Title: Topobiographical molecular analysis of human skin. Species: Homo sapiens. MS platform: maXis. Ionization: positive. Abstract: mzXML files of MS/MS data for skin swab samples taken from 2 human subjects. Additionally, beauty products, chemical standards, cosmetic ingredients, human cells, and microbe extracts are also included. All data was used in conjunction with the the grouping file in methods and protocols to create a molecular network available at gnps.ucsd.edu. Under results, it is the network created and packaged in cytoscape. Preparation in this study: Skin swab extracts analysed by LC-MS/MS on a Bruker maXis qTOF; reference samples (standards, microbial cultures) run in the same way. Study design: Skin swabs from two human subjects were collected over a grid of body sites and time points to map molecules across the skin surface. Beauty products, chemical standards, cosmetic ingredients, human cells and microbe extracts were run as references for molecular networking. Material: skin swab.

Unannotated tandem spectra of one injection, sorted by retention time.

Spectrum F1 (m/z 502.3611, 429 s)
# above 40% of base peak
490.857,491.360,493.334,499.369,499.870
# 10-40%
133.085,177.111,221.138,286.225,421.194,491.861,493.835,494.333,500.371
# below 10%
124.082,197.224,199.122,210.115,265.165,285.284,287.163,315.279,333.193,375.196,384.234,385.251,393.258,482.848,483.343,492.865

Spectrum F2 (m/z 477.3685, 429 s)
# above 40% of base peak
468.842,469.347,471.324
# 10-40%
370.733,373.217,469.844,471.824
# below 10%
102.066,133.086,177.112,221.129,265.170,285.275,309.190,333.190,340.217,347.310,356.291,362.221,362.723,371.241,371.278,373.717,396.279,437.241,457.181,460.331,460.832,469.661,470.345,470.848,472.327

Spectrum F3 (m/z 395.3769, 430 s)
# above 40% of base peak
105.069,133.101,145.101,159.117,275.272
# 10-40%
91.056,95.085,97.102,107.084,111.116,115.053,117.069,119.083,123.118,130.079,131.085,136.120,146.105,147.118,149.131,151.148,153.163,157.098,161.132,173.132,185.131,187.147,199.148,201.160,213.165,241.193,247.245,255.209,256.216,297.255,327.306

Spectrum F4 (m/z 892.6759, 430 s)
# above 40% of base peak
177.115,875.633,876.633
# 10-40%
87.043,112.048,133.086,141.160,161.096,181.107,203.104,221.151,266.170,285.277,298.955,309.187,327.196,329.325,427.224,429.199,441.266,519.326,530.364,549.500,591.356,603.863,635.335,639.320,661.801,738.477,774.432,810.563,818.547,873.583,880.464,881.136,888.526

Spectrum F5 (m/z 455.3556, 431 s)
# above 40% of base peak
446.832,447.332,449.307
# 10-40%
133.085,348.720,447.829,449.809
# below 10%
177.112,183.079,188.105,221.135,230.161,245.230,254.139,308.226,325.288,326.293,327.759,333.184,340.210,341.708,349.213,349.778,351.196,351.702,371.783,409.355,438.317,439.347,448.332,450.311,453.317

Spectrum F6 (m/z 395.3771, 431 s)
# above 40% of base peak
105.069,109.102,115.056,117.068,119.081,130.080,131.084,133.100,143.097,145.101,159.113,177.106,185.140,195.124,215.177,233.231,255.209,275.275,302.293,308.138,313.288,331.262,368.307,374.292
# 10-40%
91.052,95.082,102.054,107.084,135.119,157.096,187.146,219.024,222.228,225.167,312.166,340.173

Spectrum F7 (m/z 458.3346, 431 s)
# above 40% of base peak
447.330,449.308,449.808
# 10-40%
102.066,133.085,177.115,203.178,232.135,254.137,264.208,333.192,340.210,340.709,351.205,352.208,377.209,409.340,421.354,438.816,439.321,446.833,447.832,450.311,455.342,455.853,456.346
# below 10%
196.087,243.150,319.832,330.748,425.295,436.285

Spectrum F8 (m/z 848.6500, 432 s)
# above 40% of base peak
133.087,177.112,831.602,832.613
# 10-40%
108.086,131.070,155.176,219.120,221.141,257.107,265.168,285.278,286.280,309.189,310.198,329.300,353.219,441.264,442.261,507.330,591.359,744.531,787.577,808.015,833.605,846.516
# below 10%
161.056,314.905,506.412,834.612

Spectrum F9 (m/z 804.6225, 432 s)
# above 40% of base peak
133.087,293.177,311.188,547.404,548.407,787.578,788.572
# 10-40%
117.092,134.093,177.113,221.137,225.116,248.163,265.168,266.167,285.274,306.166,308.142,310.184,310.937,312.188,313.191,329.192,329.303,330.192,365.139,397.251,398.250,439.230,591.360,612.557,626.822,638.405,789.582,790.600,791.491

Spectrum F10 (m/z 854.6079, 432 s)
# above 40% of base peak
850.638,851.635
# 10-40%
134.088,164.146,181.053,248.928,281.055,281.088,285.274,385.312,483.315,511.337,523.308,526.839,562.361,773.675,813.401,832.585,833.610,852.642
# below 10%
113.058,161.062,265.152,282.049,307.268,337.096,346.163,360.228,362.227,368.126,370.183,394.314,561.309,650.560,666.464,685.265

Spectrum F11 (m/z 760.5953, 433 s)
# above 40% of base peak
743.552
# 10-40%
117.091,221.140,265.164,285.282,329.299,353.216,744.555,745.562
# below 10%
109.104,120.079,123.105,131.066,133.087,141.977,161.115,177.113,205.132,233.167,263.137,286.278,309.189,344.736,397.240,398.253,458.434,461.287,483.345,504.298,526.228,529.372,547.349,548.328,707.544,746.552,758.466

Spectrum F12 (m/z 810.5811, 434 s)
# above 40% of base peak
806.610,807.607
# 10-40%
112.088,133.084,163.070,189.095,195.105,207.114,229.162,241.196,243.152,280.189,280.878,299.151,307.256,309.754,313.228,315.293,337.104,347.262,351.142,351.283,419.227,441.254,478.353,482.315,483.343,497.365,560.382,605.398,667.312,751.814,759.060,784.419,790.588,807.540

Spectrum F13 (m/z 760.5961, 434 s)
# above 40% of base peak
743.551,744.555
# 10-40%
133.085,177.111,221.140,265.166,285.280,309.187,329.303,547.330
# below 10%
178.111,197.227,241.254,283.174,286.276,327.195,330.306,353.216,354.226,397.243,483.343,548.340,655.497,745.559,757.455

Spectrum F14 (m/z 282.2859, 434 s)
# above 40% of base peak
111.116,243.231,247.240,265.251
# 10-40%
95.085,97.065,109.100,114.091,119.088,123.119,125.094,128.108,135.118,137.136,139.114,140.120,142.120,143.145,149.134,150.029,169.164,177.164,181.162,191.177,193.183,195.183,207.217,212.196,219.212,221.225,223.205,240.234,241.221,244.234,244.252,248.247

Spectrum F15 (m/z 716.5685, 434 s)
# above 40% of base peak
699.526
# 10-40%
133.085,177.111,285.276,329.305,353.218,503.307,700.527,701.533
# below 10%
141.162,153.126,175.132,179.124,181.056,206.116,221.137,247.187,266.167,283.170,309.185,311.208,319.214,330.304,371.229,417.362,442.294,459.278,474.356,485.290,505.420,567.437,587.586,593.466,655.502,713.432,714.446

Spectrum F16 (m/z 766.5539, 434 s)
# above 40% of base peak
762.577,763.593
# 10-40%
99.045,125.094,133.086,140.083,146.105,177.115,190.122,193.105,199.100,214.064,221.140,251.195,263.200,283.246,307.267,329.208,331.302,337.101,365.135,369.950,414.182,419.235,425.295,429.339,440.285,449.297,464.277,498.989,501.751,509.235,683.268,745.562,746.562,764.591

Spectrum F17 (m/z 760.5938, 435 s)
# above 40% of base peak
743.554,744.557
# 10-40%
109.104,117.089,133.086,149.125,175.099,177.113,242.254,249.126,265.160,285.277,309.207,329.304,338.105,353.215,418.283,432.034,449.312,456.300,529.320,540.426
# below 10%
131.071,181.096,221.138,225.146,260.077,266.196,301.108,309.285,397.259,486.262,661.469,745.558,746.018,757.443

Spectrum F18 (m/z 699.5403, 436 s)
# above 40% of base peak
133.088,177.113,221.137,265.163,269.246,285.274,329.304
# 10-40%
117.091,141.120,161.120,163.037,163.076,167.104,175.097,178.121,190.026,197.226,236.116,267.170,283.170,283.263,309.188,343.155,347.136,353.215,373.336,397.256,417.860,450.297,459.265,479.401,503.313,504.297,696.454,697.426,697.476

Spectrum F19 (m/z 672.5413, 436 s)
# above 40% of base peak
655.498,656.501
# 10-40%
133.087,177.113,329.306,657.506
# below 10%
163.071,221.139,265.165,285.279,309.186,327.197,353.213,354.215,361.210,397.245,398.245,418.239,459.278,460.276,461.383,567.444,611.480

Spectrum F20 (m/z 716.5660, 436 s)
# above 40% of base peak
699.523,700.528
# 10-40%
133.086,161.115,177.113,205.143,222.137,265.163,285.280,311.197,329.303,353.219,503.309,701.533
# below 10%
97.106,112.119,131.071,149.059,183.103,219.121,241.249,293.122,309.193,347.314,355.222,379.259,441.280,443.960,473.335,531.193,531.523,543.245,587.200,624.515,655.493,701.459

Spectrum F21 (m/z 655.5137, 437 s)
# above 40% of base peak
133.086,177.115,241.252,265.163,269.246,285.276,329.306
# 10-40%
127.149,134.089,145.102,175.094,197.225,199.123,221.137,221.175,222.155,223.149,227.119,283.170,286.279,287.286,309.190,330.317,337.104,338.106,353.220,373.343,387.216,435.368,459.276,567.438,611.466,623.343,637.536,639.465,653.409

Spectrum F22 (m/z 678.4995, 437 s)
# above 40% of base peak
337.105,365.134
# 10-40%
366.140,674.531,675.534
# below 10%
136.092,140.036,157.854,201.117,265.237,266.943,307.264,335.186,338.108,340.181,346.244,364.084,367.139,386.324,394.954,462.736,463.262,473.253,517.805,551.759,561.347,586.362,657.503,657.563,658.509,659.510,667.970,676.531,676.934

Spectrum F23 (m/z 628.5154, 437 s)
# above 40% of base peak
611.471,612.474
# 10-40%
133.086,177.113,221.137,265.164,309.189,329.306,415.256,613.476
# below 10%
105.069,117.093,125.132,181.091,197.229,223.154,243.155,272.002,283.177,285.281,287.195,303.123,331.317,345.264,353.214,359.168,391.142,397.243,416.262,435.376,501.818,523.420,567.451,568.445,626.451,626.902

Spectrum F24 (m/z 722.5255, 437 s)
# above 40% of base peak
123.118,177.107,205.087,235.206,241.067,254.940,261.111,262.114,267.147,274.708,335.099,365.135,367.182,373.216,381.107,383.118,420.751,429.010,430.201,465.210,560.608,603.277,687.417,695.448,702.514,718.545,719.413,720.479,720.552

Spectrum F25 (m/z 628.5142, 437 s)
# above 40% of base peak
611.472
# 10-40%
133.086,177.113,221.138,285.278,329.303,415.254,612.477
# below 10%
117.091,197.227,223.151,241.252,265.163,286.280,309.189,353.216,416.258,523.422,567.444,613.476

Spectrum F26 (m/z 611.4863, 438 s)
# above 40% of base peak
133.086,177.111,221.139,269.245,285.275,329.303,415.252
# 10-40%
89.060,111.088,113.054,117.090,121.101,127.145,135.117,155.178,161.115,163.083,195.125,197.226,205.144,213.161,222.142,241.255,258.052,265.165,270.253,283.175,309.189,327.205,330.310,353.222,371.225,418.355,523.428,567.447,593.476

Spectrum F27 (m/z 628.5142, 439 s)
# above 40% of base peak
611.472
# 10-40%
133.086,177.112,285.277,329.306,415.254,612.476
# below 10%
117.093,125.133,197.226,221.137,239.148,265.162,309.189,330.299,353.216,373.327,391.340,416.258,523.418,567.442,613.478

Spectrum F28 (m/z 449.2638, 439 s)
# above 40% of base peak
369.297
# 10-40%
370.301,371.301
# below 10%
103.047,103.076,121.091,130.132,131.071,143.107,187.107,191.138,207.131,245.150,255.159,265.149,266.164,273.204,284.154,287.266,299.189,303.192,317.205,340.207,347.318,348.332,368.968,369.056,372.690,375.678,383.317,385.309,387.325,391.341,413.389,429.352,447.264

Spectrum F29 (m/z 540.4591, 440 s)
# above 40% of base peak
523.419
# 10-40%
133.085,285.279,327.203,329.303,524.424
# below 10%
177.111,221.138,328.203,525.426

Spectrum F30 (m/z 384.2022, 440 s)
# above 40% of base peak
272.069
# 10-40%
120.066,143.990,158.034,158.955,175.803,195.072,205.087,206.102,211.145,223.128,228.072,235.087,238.729,241.110,251.083,252.094,252.157,254.147,273.077,274.077,275.153,290.074,292.922,296.150,301.145,305.218,317.164,317.205,318.203,319.199,337.214,340.188,355.176,377.237,382.286

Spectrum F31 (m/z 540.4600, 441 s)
# above 40% of base peak
523.419
# 10-40%
133.086,177.112,285.279,327.202,329.304,524.423
# below 10%
221.139,265.164,525.428

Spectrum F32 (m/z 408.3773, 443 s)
# above 40% of base peak
195.123,391.342
# 10-40%
133.087,177.113,392.346
# below 10%
107.072,196.125,197.227,285.278,393.349

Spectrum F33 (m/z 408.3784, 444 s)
# above 40% of base peak
195.122,391.341
# 10-40%
133.086,177.113,392.346
# below 10%
107.069,113.133,151.098,178.118,196.128,197.223,241.251,285.279,329.304,393.351

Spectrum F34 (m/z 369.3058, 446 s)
# above 40% of base peak
121.104,148.991,155.991,207.053,274.279,322.159,353.190,367.141
# 10-40%
142.945,165.134

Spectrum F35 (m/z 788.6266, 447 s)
# above 40% of base peak
173.154,231.195,785.575
# 10-40%
145.102,165.052,174.153,201.111,218.183,224.037,233.169,234.182,241.199,281.996,283.259,289.239,291.222,294.943,307.169,307.267,309.222,349.281,363.265,365.132,366.135,449.309,466.343,483.350,497.245,515.821,553.258,563.360,610.247,712.397,737.495,766.237,786.465

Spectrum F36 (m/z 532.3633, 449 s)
# above 40% of base peak
435.365,436.370,452.390
# 10-40%
133.082,221.142,239.146,246.896,247.090,277.219,285.281,287.242,317.252,319.239,323.227,416.500,453.396,457.346,501.943
# below 10%
108.925,159.113,177.115,208.214,217.177,233.115,240.156,280.212,329.303,347.203,347.307,362.121,382.262,417.133,437.377,474.794,515.310,530.349

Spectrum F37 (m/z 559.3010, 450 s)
# above 40% of base peak
309.281,310.280
# 10-40%
105.067,121.101,142.943,145.100,151.032,159.091,164.037,166.093,212.989,223.027,232.139,233.228,239.090,247.227,254.150,264.250,277.138,283.176,298.175,307.190,309.239,347.252,347.288,358.268,386.254,395.318,411.309,437.232,455.334,455.400,480.429,496.829,557.371,557.430

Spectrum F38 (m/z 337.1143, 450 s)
# above 40% of base peak
81.989,97.098,133.082,149.022,179.004,191.003,193.089,200.027,205.056,211.073,222.033,237.189,257.249,273.131,319.200

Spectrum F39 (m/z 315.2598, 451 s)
# above 40% of base peak
129.055,149.061,213.147
# 10-40%
105.033,106.039,111.044
# below 10%
93.077,101.056,111.119,115.056,127.041,129.887,134.111,147.068,150.065,157.989,183.103,184.888,188.775,189.093,211.050,231.210,261.217,273.230,279.229,287.239,290.697,291.080,291.701,294.196,295.030,295.162,297.253,313.210

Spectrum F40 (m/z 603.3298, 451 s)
# above 40% of base peak
142.939,365.136,366.145,483.370
# 10-40%
131.080,144.937,145.097,146.067,147.082,212.065,217.198,233.070,243.133,251.170,261.112,265.101,283.102,304.225,307.193,309.285,310.132,311.302,323.162,337.112,401.856,407.251,435.300,439.818,484.378,499.361,509.114,524.364,550.014,568.403,601.394,601.530
